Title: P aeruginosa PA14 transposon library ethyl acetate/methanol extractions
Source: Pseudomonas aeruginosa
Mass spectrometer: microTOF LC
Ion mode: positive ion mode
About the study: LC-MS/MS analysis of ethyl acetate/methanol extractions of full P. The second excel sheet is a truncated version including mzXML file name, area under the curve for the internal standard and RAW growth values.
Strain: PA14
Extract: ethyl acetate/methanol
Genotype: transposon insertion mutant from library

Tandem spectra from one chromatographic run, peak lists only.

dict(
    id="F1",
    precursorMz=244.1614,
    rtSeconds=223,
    mz=[119.965,121.057,127.027,145.045,147.071,158.054,159.068,160.071,162.052,168.087,172.074,173.082,174.957,175.058,177.037,178.040,183.093,184.073,185.080,186.083,187.084,194.993,198.077,199.091,200.073,203.086,223.209,242.151],
    intensity=[4,5,4,3,4,15,100,9,5,4,18,9,3,5,4,3,4,19,10,7,4,4,3,5,6,4,4,10]
)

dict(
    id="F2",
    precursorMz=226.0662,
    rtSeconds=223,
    mz=[101.949,125.038,126.045,130.047,140.053,152.048,153.058,154.051,165.035,169.047,170.060,171.050,178.954,179.061,180.067,181.072,182.077,184.095,197.064,203.050,207.051,209.061,212.058],
    intensity=[3,3,4,4,3,8,11,5,4,5,4,3,2,38,100,23,3,3,4,3,10,4,20]
)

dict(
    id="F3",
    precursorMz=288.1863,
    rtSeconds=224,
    mz=[121.057,132.076,146.060,158.056,159.065,160.074,161.080,168.079,172.074,173.082,175.057,176.061,182.103,183.067,184.078,185.100,186.057,198.089,200.091,202.088,220.049,228.141,270.185,271.186,271.284,272.169,286.185],
    intensity=[4,3,3,2,41,11,2,2,10,4,3,4,2,3,9,5,5,8,4,2,3,3,100,19,4,4,10]
)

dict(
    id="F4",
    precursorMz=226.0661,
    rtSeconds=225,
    mz=[108.956,152.064,153.056,154.048,179.057,180.067,181.073,184.064,196.072,197.073,198.085,207.055,208.061,209.071,211.011,212.062,213.053],
    intensity=[6,6,14,6,92,100,64,9,8,6,5,29,14,6,5,19,7]
)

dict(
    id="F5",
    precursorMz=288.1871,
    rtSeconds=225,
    mz=[116.054,120.036,159.067,160.073,172.078,174.074,184.073,186.064,188.069,189.076,199.091,202.143,203.096,214.124,228.170,245.171,261.122,268.163,270.188,271.186,286.181],
    intensity=[6,8,49,6,10,5,12,4,7,9,5,9,6,5,7,4,4,5,100,23,6]
)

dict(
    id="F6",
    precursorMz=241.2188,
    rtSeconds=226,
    mz=[146.068,157.037,159.068,167.065,168.071,172.077,173.083,184.074,185.084,186.084,196.085,198.091,220.022],
    intensity=[12,13,100,16,34,39,16,96,41,20,13,42,17]
)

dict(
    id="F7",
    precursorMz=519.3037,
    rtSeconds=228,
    mz=[160.078,170.060,172.077,174.056,199.100,252.015,258.146,259.148,260.164,261.166,266.131,292.086,305.161,308.107,309.743,324.039,414.213,437.493,449.264,479.144,492.972],
    intensity=[4,4,7,4,4,4,16,6,100,17,5,6,4,6,3,4,4,4,4,4,3]
)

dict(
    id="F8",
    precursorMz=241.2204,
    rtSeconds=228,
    mz=[111.095,121.043,144.011,154.998,156.079,159.068,168.082,169.087,172.078,173.089,183.085,184.076,185.082,186.088,198.093,199.109,200.786,219.199],
    intensity=[7,6,7,5,6,100,9,6,46,8,6,42,49,25,8,5,8,5]
)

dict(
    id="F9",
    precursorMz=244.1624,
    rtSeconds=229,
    mz=[117.058,146.059,158.057,159.066,160.070,168.077,169.083,172.074,173.079,175.063,184.074,185.080,186.085,198.081,242.150],
    intensity=[2,2,5,100,14,5,2,43,8,5,22,18,5,3,15]
)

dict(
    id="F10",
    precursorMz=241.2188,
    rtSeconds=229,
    mz=[130.067,156.074,158.061,159.068,160.074,166.060,168.074,169.080,170.060,171.067,172.076,173.084,174.086,174.923,177.037,183.067,184.074,185.078,186.085,189.057,197.072,199.028,199.091,200.126,227.102],
    intensity=[10,5,14,100,8,4,10,5,5,4,45,9,4,4,5,3,63,34,12,6,3,5,11,5,7]
)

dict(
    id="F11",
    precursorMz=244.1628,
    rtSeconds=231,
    mz=[130.064,147.072,158.061,159.067,160.072,172.075,173.079,174.083,175.062,184.075,186.087,242.152],
    intensity=[2,2,5,100,10,44,6,3,2,5,2,3]
)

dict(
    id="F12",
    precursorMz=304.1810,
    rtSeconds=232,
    mz=[104.055,130.069,146.011,146.060,158.058,159.064,160.071,162.056,166.068,172.074,173.082,174.081,175.066,176.063,181.080,183.067,184.069,185.077,186.060,188.068,198.093,199.100,200.099,202.079,212.113,213.117,241.135,256.180,268.179,269.269,284.166,286.177,287.188,288.188,290.878,302.169],
    intensity=[3,9,2,6,8,18,7,4,3,8,3,3,4,5,3,6,14,5,11,4,7,2,3,3,5,4,4,2,4,4,4,100,9,4,5,5]
)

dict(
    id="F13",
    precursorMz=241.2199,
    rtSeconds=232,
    mz=[101.946,118.067,130.064,145.053,146.056,158.064,159.066,160.072,168.076,172.075,173.090,177.037,183.067,184.075,185.081,186.082,198.084,202.124,233.116],
    intensity=[7,4,8,5,4,4,100,9,7,55,3,6,4,21,32,6,5,3,3]
)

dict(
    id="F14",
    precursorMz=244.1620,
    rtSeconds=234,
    mz=[128.049,130.069,131.067,145.047,156.087,158.060,159.066,160.069,161.083,168.080,169.080,172.073,173.082,175.064,184.074,185.086,186.059,187.062,197.063,198.084,200.117,201.101,202.079,242.151],
    intensity=[3,7,4,4,3,4,100,21,3,7,3,35,12,5,17,9,10,3,3,2,2,4,3,15]
)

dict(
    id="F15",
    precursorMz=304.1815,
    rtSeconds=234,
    mz=[115.053,120.042,146.058,158.060,159.061,161.039,163.051,171.067,174.056,175.061,176.064,183.075,184.072,186.056,188.065,198.090,200.066,201.065,211.093,212.113,226.118,254.154,256.170,284.158,285.166,286.177,287.181,291.998],
    intensity=[4,4,7,7,19,6,4,4,7,10,11,7,11,5,4,19,4,6,5,10,6,4,4,7,4,100,16,4]
)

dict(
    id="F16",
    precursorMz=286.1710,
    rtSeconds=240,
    mz=[123.127,144.041,146.055,156.080,158.056,159.066,160.070,162.056,170.086,171.067,172.074,174.056,175.059,182.094,183.065,184.076,185.077,186.050,187.056,188.073,191.052,198.090,199.094,200.072,211.099,212.095,214.095,224.105,226.116,240.142,254.154,268.172,269.165,270.168,271.187,284.190],
    intensity=[10,24,15,15,15,46,16,29,9,11,24,23,32,11,29,56,14,39,11,18,11,100,39,18,9,28,10,8,11,29,11,27,8,9,9,9]
)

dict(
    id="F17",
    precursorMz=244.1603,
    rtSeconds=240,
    mz=[114.037,120.042,130.065,136.932,146.060,159.068,160.075,164.021,172.073,175.067,176.063,184.077,186.052,187.056,188.077,201.065,202.088,211.140],
    intensity=[28,22,27,18,31,100,59,15,61,21,21,20,34,24,33,26,36,28]
)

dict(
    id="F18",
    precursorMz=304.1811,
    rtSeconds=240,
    mz=[133.045,146.065,159.062,174.056,175.059,176.063,177.131,184.074,185.082,186.058,187.047,188.068,190.075,214.085,215.094,219.926,226.123,271.093,284.209,285.220,286.176,287.185,302.172],
    intensity=[11,18,20,14,19,19,11,12,8,21,11,9,7,7,11,10,8,7,9,11,100,24,6]
)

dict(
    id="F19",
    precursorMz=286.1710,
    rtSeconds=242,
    mz=[105.033,118.053,130.069,132.043,134.054,146.064,156.079,158.058,159.065,160.076,162.052,167.072,172.074,174.054,175.060,176.055,177.042,181.793,183.067,184.073,185.080,186.057,188.066,189.075,197.081,198.089,199.090,200.072,201.080,202.086,212.102,214.080,240.136,270.174,284.192,284.295],
    intensity=[8,8,8,14,9,11,14,34,13,25,22,8,39,8,25,11,12,8,19,100,34,51,29,8,13,78,35,33,13,23,32,9,31,8,18,9]
)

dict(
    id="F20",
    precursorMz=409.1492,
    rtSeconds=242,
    mz=[136.084,139.074,155.085,215.123],
    intensity=[100,86,65,51]
)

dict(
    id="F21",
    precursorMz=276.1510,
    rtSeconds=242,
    mz=[90.043,132.039,146.062,147.066,148.000,159.064,160.070,161.031,162.055,163.051,172.079,175.062,176.066,178.050,188.065,189.068,200.108,202.082,203.122,213.089,215.113,227.996,230.106,240.957,258.163,260.123,273.206,274.181],
    intensity=[10,8,21,15,6,20,13,7,8,6,12,91,23,6,10,4,8,9,5,7,7,7,6,5,6,6,7,100]
)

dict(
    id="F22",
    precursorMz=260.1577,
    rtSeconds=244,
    mz=[130.064,133.051,146.057,147.067,148.070,158.062,159.066,160.071,162.054,172.075,173.082,174.054,175.062,176.066,186.086,188.070,189.076,190.084,202.083,258.174],
    intensity=[3,2,16,22,4,2,10,3,5,4,2,3,100,19,4,26,7,2,3,3]
)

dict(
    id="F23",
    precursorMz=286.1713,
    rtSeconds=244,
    mz=[128.063,144.041,146.056,156.076,158.074,159.069,160.077,161.071,162.055,167.072,168.076,172.072,173.082,174.048,175.063,176.066,183.066,184.073,185.082,186.052,188.070,189.066,195.064,197.081,198.089,199.103,210.150,211.103,212.104,213.117,216.110,225.108,226.122,240.146,244.163,268.169],
    intensity=[17,11,8,8,10,45,19,7,15,10,15,19,8,35,12,26,13,53,36,26,23,9,9,8,100,14,8,8,20,9,10,8,8,13,8,13]
)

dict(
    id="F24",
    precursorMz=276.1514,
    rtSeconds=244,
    mz=[104.045,116.046,132.051,134.061,144.079,146.063,147.063,158.054,159.068,160.066,162.050,163.051,172.073,174.064,175.062,176.066,177.063,178.052,184.069,186.073,188.070,202.087,216.105,220.030,228.140,230.118,252.035,259.147,266.953,274.181],
    intensity=[7,17,4,8,4,15,6,9,24,10,13,6,3,10,62,12,5,6,6,6,27,16,5,5,5,6,5,7,5,100]
)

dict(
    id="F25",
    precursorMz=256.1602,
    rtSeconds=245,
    mz=[136.143,144.034,146.058,147.066,153.075,155.022,159.067,162.052,167.072,172.074,173.082,174.058,175.062,176.097,177.164,184.075,185.094,186.055,188.071,198.094,200.081,201.110,202.083,252.014],
    intensity=[11,8,20,20,10,10,48,8,9,15,21,23,53,6,10,23,11,100,13,8,7,9,14,6]
)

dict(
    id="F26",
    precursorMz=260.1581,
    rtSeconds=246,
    mz=[130.063,146.060,147.067,148.072,159.068,162.054,172.074,174.055,175.062,176.065,186.062,188.069,189.075,258.176],
    intensity=[3,17,28,3,4,3,3,3,100,15,3,28,6,4]
)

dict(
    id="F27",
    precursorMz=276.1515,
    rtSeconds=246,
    mz=[108.059,120.052,131.067,132.047,145.068,146.062,147.064,159.067,160.046,161.071,162.054,172.074,173.082,174.047,175.063,176.065,178.043,186.083,187.099,188.073,189.074,196.062,202.085,203.085,216.095,217.024,227.145,229.171,257.180,273.201,274.178],
    intensity=[3,4,5,4,4,11,19,22,4,4,16,7,7,5,71,13,5,8,3,13,3,4,8,7,3,3,5,4,3,14,100]
)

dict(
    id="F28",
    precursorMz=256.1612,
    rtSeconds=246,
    mz=[145.052,146.056,147.066,158.056,159.069,167.060,168.087,170.092,172.072,173.082,174.056,175.062,176.063,184.072,185.080,186.053,188.069,189.064,201.065,202.082,252.946],
    intensity=[6,7,10,12,69,11,9,6,13,20,16,80,6,55,8,100,7,12,9,8,7]
)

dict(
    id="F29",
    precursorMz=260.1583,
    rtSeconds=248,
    mz=[130.064,133.051,146.059,147.067,148.072,162.054,174.053,175.063,176.066,188.070,189.075,258.181],
    intensity=[3,2,17,21,2,3,2,100,17,26,6,3]
)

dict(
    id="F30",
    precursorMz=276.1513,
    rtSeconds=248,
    mz=[130.069,132.047,133.052,134.057,144.041,146.056,147.071,151.032,156.063,158.093,159.067,160.071,161.072,162.053,168.915,172.072,173.082,174.056,175.062,176.066,177.071,178.048,183.827,184.105,185.082,186.087,188.072,189.084,190.076,193.164,202.081,203.068,214.124,230.128,273.203,274.181],
    intensity=[3,7,4,5,4,5,9,4,4,4,31,9,7,13,3,6,9,15,53,21,3,9,3,3,4,8,18,5,3,4,13,3,4,3,9,100]
)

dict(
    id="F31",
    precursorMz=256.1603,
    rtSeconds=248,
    mz=[81.073,104.048,118.067,120.042,133.043,146.058,147.066,159.068,160.074,172.077,173.079,174.050,175.061,176.067,184.078,185.082,186.059,187.084,188.071,189.075,192.872,199.091,200.073,201.074,202.082,207.011,212.145,230.109],
    intensity=[4,6,4,6,5,25,23,38,7,15,3,10,100,6,37,28,33,8,19,4,5,5,10,4,5,4,4,5]
)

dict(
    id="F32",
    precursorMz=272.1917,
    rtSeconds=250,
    mz=[130.065,146.058,147.066,156.077,158.059,159.067,160.072,162.050,168.076,169.084,172.075,173.080,174.057,175.063,184.075,185.081,186.090,187.087,188.072,198.093,199.095,200.094,214.124,215.123,270.185],
    intensity=[3,4,4,3,3,100,21,5,5,3,50,19,2,8,65,43,26,2,6,7,3,3,3,2,98]
)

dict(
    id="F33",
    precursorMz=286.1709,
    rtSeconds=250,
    mz=[120.052,130.068,144.034,146.060,154.061,156.078,158.060,159.068,160.073,162.054,172.076,173.079,174.054,175.059,176.070,177.038,183.074,184.073,185.086,186.086,188.068,189.072,192.067,197.081,198.089,199.095,202.079,210.086,211.094,212.106,213.110,226.116,228.138,240.138,268.173,284.193],
    intensity=[6,10,6,9,6,9,35,73,22,48,62,11,7,21,24,6,27,100,21,28,19,6,9,14,96,27,18,8,7,33,8,12,16,16,12,10]
)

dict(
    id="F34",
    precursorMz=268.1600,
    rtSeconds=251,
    mz=[119.053,120.043,145.053,146.061,159.068,161.080,162.059,168.080,172.073,176.072,183.075,184.076,184.173,185.083,186.085,193.146,197.091,198.086,199.100,200.115,228.151,268.163],
    intensity=[3,2,3,2,22,2,3,11,23,3,2,100,2,44,14,2,2,9,4,3,2,6]
)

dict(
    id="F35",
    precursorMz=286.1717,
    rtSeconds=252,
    mz=[129.073,130.063,144.047,145.071,146.055,156.082,158.058,159.068,160.071,162.055,170.062,172.074,173.085,174.055,175.062,176.068,183.070,184.074,185.078,186.070,186.934,188.071,196.071,198.089,199.090,200.073,201.078,202.085,212.107,214.092,226.121,240.142,254.154,268.170,270.190,284.194],
    intensity=[5,6,8,5,17,12,40,100,17,29,8,31,6,14,23,24,30,63,27,15,4,17,6,71,21,7,9,8,11,5,17,11,5,6,11,12]
)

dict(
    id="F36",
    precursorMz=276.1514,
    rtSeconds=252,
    mz=[120.042,129.053,130.062,132.046,133.052,146.058,147.067,148.071,159.068,160.072,161.075,162.054,172.076,173.079,174.052,175.062,176.066,178.051,181.853,184.112,186.082,187.089,188.068,189.076,202.085,203.088,207.047,213.083,214.112,230.087,244.131,273.205,274.181],
    intensity=[2,2,12,2,2,5,21,2,26,7,2,10,10,3,2,100,7,3,3,3,3,3,21,6,10,3,2,3,7,2,4,7,51]
)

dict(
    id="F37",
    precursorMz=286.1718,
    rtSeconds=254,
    mz=[128.049,130.064,144.052,146.059,156.080,158.058,159.067,160.073,162.054,167.072,172.074,173.079,174.058,175.062,176.068,177.077,183.068,184.074,185.080,186.070,188.073,189.071,196.071,198.090,199.095,202.086,211.103,212.106,213.108,226.124,240.142,254.150,268.168,269.176,270.172,284.197],
    intensity=[6,5,5,7,8,23,100,17,38,6,44,10,7,23,7,5,42,93,24,8,12,5,11,76,19,11,6,23,5,14,16,5,7,5,8,7]
)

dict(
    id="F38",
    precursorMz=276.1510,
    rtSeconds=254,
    mz=[104.062,109.029,120.042,130.062,142.074,144.041,146.058,147.065,150.993,159.065,160.071,161.071,162.060,167.105,172.077,173.077,174.051,175.062,176.067,177.071,178.053,184.112,186.088,187.091,188.071,189.077,190.084,192.058,202.085,207.075,230.109,248.154,256.170,258.148,273.203,274.179],
    intensity=[4,4,3,8,3,4,13,9,3,14,3,6,4,4,3,5,8,99,15,3,9,3,3,3,14,11,4,4,16,3,6,3,4,4,27,100]
)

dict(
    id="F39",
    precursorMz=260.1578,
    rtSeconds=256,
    mz=[104.050,130.064,146.058,147.067,148.070,158.062,162.052,172.076,174.055,175.063,176.066,177.067,186.054,187.055,188.071,189.077,200.081,201.076,202.085,258.150],
    intensity=[3,4,21,26,2,2,2,2,3,100,19,2,27,5,26,6,3,2,4,14]
)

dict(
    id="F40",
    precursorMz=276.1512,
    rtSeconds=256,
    mz=[117.072,146.058,147.068,152.052,157.068,159.066,160.070,161.060,172.070,173.079,174.084,175.061,176.067,177.080,178.048,186.080,188.068,189.072,200.113,202.086,203.084,258.153,273.203,273.855,274.182],
    intensity=[4,11,13,4,6,8,13,4,23,9,4,89,13,3,8,5,24,8,5,25,9,4,32,2,100]
)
